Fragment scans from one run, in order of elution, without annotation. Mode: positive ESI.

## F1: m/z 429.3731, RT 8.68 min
mz,intensity
57.0706,55
69.0705,68
71.0862,51
81.0704,98
83.0861,41
85.1016,40
95.0859,100
107.0859,41
109.1015,50
165.0910,68
175.1116,55
311.2948,74
411.3632,39
429.3732,62

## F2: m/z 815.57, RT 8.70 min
mz,intensity
448.2198,5
461.2333,5
462.2372,9
463.2399,4
507.2837,5
508.2802,9
534.2631,12
535.2694,70
536.2737,100
537.2770,30

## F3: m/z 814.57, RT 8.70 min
mz,intensity
447.2157,4
461.2332,8
462.2367,6
507.2769,8
508.2787,4
534.2628,24
535.2699,100
536.2734,50
537.2762,6

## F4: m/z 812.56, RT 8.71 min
mz,intensity
447.2172,6
461.2336,11
507.2759,9
534.2630,31
535.2706,100

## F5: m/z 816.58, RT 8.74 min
mz,intensity
448.2194,4
449.2218,4
462.2371,8
463.2413,7
508.2819,9
509.2832,7
534.2623,6
535.2689,43
536.2733,100
537.2770,89
538.2796,18

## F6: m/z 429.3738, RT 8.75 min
mz,intensity
57.0710,53
69.0710,58
71.0867,34
81.0710,73
83.0868,38
85.1024,29
95.0866,68
97.1024,29
109.1024,36
123.1179,29
165.0923,100
167.0711,42
311.2965,79
429.3770,31

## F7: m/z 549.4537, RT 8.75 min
mz,intensity
57.0710,9
69.0710,9
81.0710,17
95.0865,22
105.0709,7
107.0868,21
109.1023,10
119.0864,19
121.1023,21
133.1021,10
293.2109,100
294.2138,11
311.2967,47
549.4583,48

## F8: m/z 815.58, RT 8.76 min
mz,intensity
448.2224,5
461.2366,5
462.2393,9
507.2875,4
508.2829,9
534.2658,13
535.2722,71
536.2764,100
537.2794,31

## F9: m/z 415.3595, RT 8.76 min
mz,intensity
57.0709,12
69.0708,8
71.0866,8
81.0709,6
83.0864,5
95.0864,9
135.0813,5
149.0972,5
150.0681,6
151.0761,100
163.0764,5
177.0919,22
191.1075,24
205.1234,11

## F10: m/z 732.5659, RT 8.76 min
mz,intensity
60.0454,100
67.0551,9
69.0708,11
81.0708,22
83.0865,12
89.0606,16
91.0551,9
95.0864,18
109.1020,11
119.0863,11
133.1019,9
262.2542,57
280.2654,35
298.2760,22

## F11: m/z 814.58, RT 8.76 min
mz,intensity
447.2212,5
461.2383,7
462.2419,5
507.2825,8
534.2678,24
535.2750,100
536.2785,52
537.2818,7

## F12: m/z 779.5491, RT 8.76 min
mz,intensity
81.0711,6
107.0869,5
109.1026,5
134.0349,8
147.0429,85
148.0486,5
151.0768,6
189.0923,5
318.1831,100
319.1877,18
455.2462,12
761.5396,29
762.5409,9
779.5497,90

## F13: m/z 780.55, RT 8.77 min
mz,intensity
81.0713,9
95.0869,7
107.0869,5
134.0354,6
147.0430,99
148.0461,8
189.0930,5
259.1694,7
318.1832,100
319.1870,29
455.2465,10
761.5411,20
762.5419,14
780.5541,60

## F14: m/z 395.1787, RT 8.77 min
mz,intensity
57.0710,4
81.0709,5
89.0606,5
95.0866,4
98.0974,100
99.1007,5
182.1552,15
311.1192,52
312.1227,7

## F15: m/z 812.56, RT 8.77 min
mz,intensity
447.2203,6
461.2364,11
507.2791,9
534.2663,32
535.2740,100

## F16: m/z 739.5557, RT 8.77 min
mz,intensity
57.0709,20
69.0710,37
81.0710,48
83.0864,25
95.0865,46
101.0722,26
107.0865,21
109.1025,23
121.1021,24
123.1179,20
135.1178,23
137.0607,100
165.0926,20
236.1510,21

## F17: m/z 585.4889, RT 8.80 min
mz,intensity
69.0705,4
83.0862,4
89.0602,14
137.0598,7
145.0286,20
177.0548,100
178.0581,5
195.0653,5

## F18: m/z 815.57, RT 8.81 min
mz,intensity
448.2208,5
461.2333,5
462.2381,9
463.2398,4
507.2834,4
508.2809,9
534.2632,12
535.2695,70
536.2738,100
537.2769,32

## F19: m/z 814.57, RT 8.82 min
mz,intensity
447.2173,4
461.2339,8
462.2372,6
507.2784,8
508.2799,5
534.2630,25
535.2701,100
536.2734,49
537.2772,6

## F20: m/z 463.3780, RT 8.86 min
mz,intensity
57.0705,34
69.0704,37
71.0861,25
81.0703,23
83.0859,35
95.0859,22
97.1014,21
137.0596,31
139.0752,52
151.0750,21
165.0547,23
177.0909,100
179.0700,26
445.3683,32

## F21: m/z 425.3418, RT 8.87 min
mz,intensity
69.0706,12
81.0704,19
95.0859,36
107.0858,18
109.1014,35
121.1013,23
123.1168,22
133.1011,11
135.1169,23
137.1324,24
149.1325,24
163.1479,10
205.1950,18
425.3413,100

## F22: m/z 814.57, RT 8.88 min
mz,intensity
447.2173,5
461.2332,8
462.2367,6
507.2778,8
508.2798,5
534.2626,24
535.2700,100
536.2736,51
537.2764,5

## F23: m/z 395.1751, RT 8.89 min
mz,intensity
57.0706,5
81.0704,5
98.0968,100
99.1001,5
147.1168,4
159.1165,5
182.1538,17
311.1170,52
312.1212,5

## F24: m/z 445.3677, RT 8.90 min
mz,intensity
55.0549,23
57.0706,51
69.0705,70
71.0861,32
81.0704,45
83.0860,55
93.0703,22
95.0859,41
97.1015,40
107.0858,27
109.1014,30
139.0754,100
165.0546,25
165.0909,28

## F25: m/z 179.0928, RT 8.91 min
mz,intensity
56.0138,16
68.0500,5
95.0608,27
97.0399,10
110.0717,7
120.0554,5
136.0870,7
137.0822,100
138.0864,5
138.1022,5
161.0820,5
162.1028,5
179.0934,14

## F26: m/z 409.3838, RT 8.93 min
mz,intensity
69.0706,69
81.0704,100
83.0860,36
93.0703,32
95.0859,92
107.0858,41
109.1015,81
121.1013,47
123.1169,44
133.1012,27
135.1169,33
137.1324,34
149.1322,29
161.1321,27

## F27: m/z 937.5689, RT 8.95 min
mz,intensity
527.2673,11
533.2185,12
537.2499,61
538.2527,19
541.2443,13
555.2599,31
571.2548,77
572.2619,100
573.2666,19
581.2393,21
599.2497,73
600.2530,19
615.2823,10
641.2603,15

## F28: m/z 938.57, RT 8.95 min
mz,intensity
500.2388,10
537.2496,49
538.2526,28
541.2444,12
555.2597,27
556.2625,14
571.2554,62
572.2612,100
573.2656,34
581.2386,19
582.2439,12
599.2490,53
600.2527,34
641.2573,12

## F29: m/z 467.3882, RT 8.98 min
mz,intensity
69.0705,39
81.0704,58
89.0602,73
93.0702,35
95.0859,93
107.0859,49
109.1015,100
119.0856,38
121.1011,54
135.1168,57
161.1327,33
189.1635,53
191.1795,48
203.1807,33

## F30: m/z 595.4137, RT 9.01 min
mz,intensity
81.0704,45
93.0703,70
95.0859,36
105.0702,67
107.0859,60
119.0857,100
121.1014,82
131.0857,65
133.1013,57
143.0856,32
145.1012,79
157.1012,44
159.1168,37
173.1325,45

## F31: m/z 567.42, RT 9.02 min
mz,intensity
81.0704,53
93.0704,71
95.0862,45
105.0703,78
107.0860,79
109.1016,61
119.0858,100
121.1016,74
131.0858,80
133.1014,50
145.1013,87
157.1014,58
173.1330,54
311.2949,68

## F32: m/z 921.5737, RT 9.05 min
mz,intensity
519.2396,18
537.2499,30
549.2496,25
555.2640,12
565.2446,100
566.2482,25
582.2458,10
583.2544,32
584.2599,10
593.2395,56
594.2420,13
625.2658,41
626.2688,11
643.2757,18

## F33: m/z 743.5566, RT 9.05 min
mz,intensity
59.0610,37
60.0450,11
101.0712,100
311.2942,4

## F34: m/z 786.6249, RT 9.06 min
mz,intensity
81.0703,5
83.0860,5
109.1014,5
137.0596,19
165.0910,100
166.0943,7
189.0907,4
199.1115,5
203.1069,11
217.1219,5
231.1744,4
277.1802,10
311.2938,8

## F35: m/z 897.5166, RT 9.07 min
mz,intensity
459.2172,11
460.2257,38
461.2307,14
492.2520,27
493.2556,7
505.2222,10
519.2390,24
520.2454,15
531.2373,8
533.2552,89
534.2589,25
592.2681,45
593.2760,100
594.2797,21

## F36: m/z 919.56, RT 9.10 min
mz,intensity
311.2940,7
531.2418,6
535.2332,8
553.2468,9
563.2290,29
581.2397,100
582.2430,26
595.2555,11
605.2396,17
609.2339,16
613.2653,12
640.2547,9
641.2612,47
642.2640,12

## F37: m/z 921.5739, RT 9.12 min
mz,intensity
509.2184,21
537.2504,63
549.2507,25
555.2648,35
565.2450,90
566.2487,23
582.2457,32
583.2549,97
584.2604,38
593.2397,55
611.2498,21
625.2664,56
643.2764,100
644.2802,22

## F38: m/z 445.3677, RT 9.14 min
mz,intensity
55.0549,32
57.0706,69
69.0705,100
71.0861,51
81.0704,54
83.0860,75
95.0859,58
97.1016,59
107.0856,49
109.1011,39
111.1173,38
139.0754,94
151.0753,45
165.0908,70

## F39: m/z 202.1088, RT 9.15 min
mz,intensity
79.0294,4
93.0451,5
120.0559,15
121.0641,5
161.0822,100
162.0869,5
179.0928,6
202.1092,10

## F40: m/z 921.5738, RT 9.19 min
mz,intensity
311.2942,42
533.2166,12
535.2343,95
536.2388,20
537.2489,19
565.2460,25
582.2455,15
583.2547,28
593.2379,18
594.2459,37
595.2557,100
596.2596,23
625.2586,15
643.2770,21

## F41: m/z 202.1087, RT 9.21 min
mz,intensity
79.0297,5
93.0451,6
120.0557,14
161.0821,100
162.0870,6
179.0925,6
202.1089,14

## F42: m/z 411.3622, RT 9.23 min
mz,intensity
57.0705,9
69.0703,9
71.0863,10
81.0703,70
85.1015,7
93.0701,9
95.0859,18
107.0491,13
107.0855,7
109.1014,13
135.1169,7
157.1012,12
163.1480,16
411.3621,100

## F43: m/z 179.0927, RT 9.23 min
mz,intensity
56.0138,18
68.0499,4
95.0607,26
97.0399,14
110.0716,8
120.0556,5
136.0870,7
137.0821,100
138.1022,6
161.0821,5
179.0935,13

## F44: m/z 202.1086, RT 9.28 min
mz,intensity
93.0449,5
120.0558,15
161.0822,100
162.0865,6
179.0924,8
202.1090,11

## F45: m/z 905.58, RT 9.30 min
mz,intensity
503.2438,14
504.2479,25
522.2589,14
537.2502,17
538.2551,46
539.2603,39
565.2449,15
566.2480,25
567.2603,99
568.2636,24
595.2546,18
626.2734,26
627.2810,100
628.2840,22

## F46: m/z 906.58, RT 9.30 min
mz,intensity
493.2213,8
494.2258,7
507.2397,6
539.2631,7
566.2492,5
567.2599,95
568.2632,49
569.2657,7
595.2545,19
596.2593,13
626.2734,23
627.2802,100
628.2841,57
629.2874,10

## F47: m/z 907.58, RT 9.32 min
mz,intensity
494.2267,9
495.2325,6
507.2401,5
508.2414,6
567.2593,55
568.2626,94
569.2659,29
595.2540,11
596.2578,18
597.2617,7
626.2735,12
627.2787,66
628.2834,100
629.2866,33

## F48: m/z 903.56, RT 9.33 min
mz,intensity
465.2285,14
493.2700,13
503.2450,73
504.2483,19
521.2557,42
537.2507,75
538.2575,100
539.2623,22
547.2346,22
565.2456,76
566.2492,22
567.2609,18
607.2560,14
627.2817,14

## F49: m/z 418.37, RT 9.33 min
mz,intensity
57.0706,7
71.0863,5
150.0677,57
151.0755,100
152.0790,54
153.0797,9
163.0757,4
177.0914,5
178.0944,5
191.1068,27
192.1102,25
193.1124,5
418.3718,7

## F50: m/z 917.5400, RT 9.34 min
mz,intensity
485.2351,19
503.2454,28
515.2452,26
518.2321,24
531.2397,100
532.2419,27
534.2262,20
535.2344,22
549.2515,27
559.2339,65
579.2214,40
591.2599,84
592.2650,26
609.2706,29

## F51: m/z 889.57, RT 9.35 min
mz,intensity
486.2393,20
503.2430,20
504.2476,30
515.2430,22
516.2476,32
531.2392,52
532.2423,100
533.2454,32
549.2474,20
550.2529,27
559.2339,29
560.2369,51
561.2396,19
592.2635,32

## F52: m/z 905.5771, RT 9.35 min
mz,intensity
493.2160,8
503.2440,8
504.2486,12
537.2503,8
538.2549,23
539.2601,18
565.2456,8
566.2487,16
567.2599,94
568.2630,24
595.2551,19
626.2736,31
627.2809,100
628.2845,24

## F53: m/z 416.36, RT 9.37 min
mz,intensity
57.0706,5
71.0861,4
150.0675,31
151.0753,100
152.0793,9
177.0909,11
191.1067,27
416.3650,9

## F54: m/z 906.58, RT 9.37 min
mz,intensity
493.2184,10
504.2468,9
538.2541,15
539.2589,19
540.2636,12
566.2502,11
567.2596,100
568.2632,57
569.2687,7
595.2545,21
596.2589,12
626.2737,25
627.2805,97
628.2842,52

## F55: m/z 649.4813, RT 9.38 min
mz,intensity
81.0316,6
147.0424,8
204.1122,64
243.0995,9
257.1153,8
271.1325,6
285.1471,7
468.3578,100
469.3610,19
649.4800,74

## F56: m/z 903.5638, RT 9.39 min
mz,intensity
465.2285,12
493.2638,14
503.2440,68
504.2484,18
521.2549,39
522.2590,11
537.2499,69
538.2568,100
539.2607,21
547.2337,22
548.2387,11
565.2447,67
566.2480,20
607.2550,14

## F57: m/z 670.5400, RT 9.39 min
mz,intensity
95.0857,4
111.0443,11
135.1169,4
163.1114,5
165.0909,100
166.0941,5
181.1221,23
203.1060,7
217.1221,7

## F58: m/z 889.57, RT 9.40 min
mz,intensity
486.2384,26
503.2430,21
504.2475,35
515.2430,22
516.2468,35
531.2388,56
532.2418,100
533.2449,32
549.2476,19
550.2523,27
559.2328,27
560.2364,54
561.2397,18
592.2629,31

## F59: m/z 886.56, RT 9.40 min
mz,intensity
459.2155,7
475.2095,10
485.2330,22
503.2437,34
515.2438,32
521.2596,11
531.2386,100
541.2227,8
547.2327,10
548.2400,9
549.2488,24
559.2331,53
591.2594,32
609.2697,13

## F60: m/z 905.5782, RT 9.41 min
mz,intensity
503.2436,16
504.2476,22
522.2586,13
537.2509,14
538.2558,39
539.2612,34
565.2458,13
566.2497,23
567.2603,100
568.2643,22
595.2559,24
626.2737,34
627.2817,79
628.2856,19

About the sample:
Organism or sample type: Euphorbiaceae
MS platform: Q-Exactive Plus
Preparation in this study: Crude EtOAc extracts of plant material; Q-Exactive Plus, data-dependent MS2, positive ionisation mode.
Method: Q-Exactive Plus, ddMS2, positive mode
Extract: ethyl acetate
Setting: New Caledonia
Material: plant crude extract
Data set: New Caledonian Euphorbiaceae part1
MassIVE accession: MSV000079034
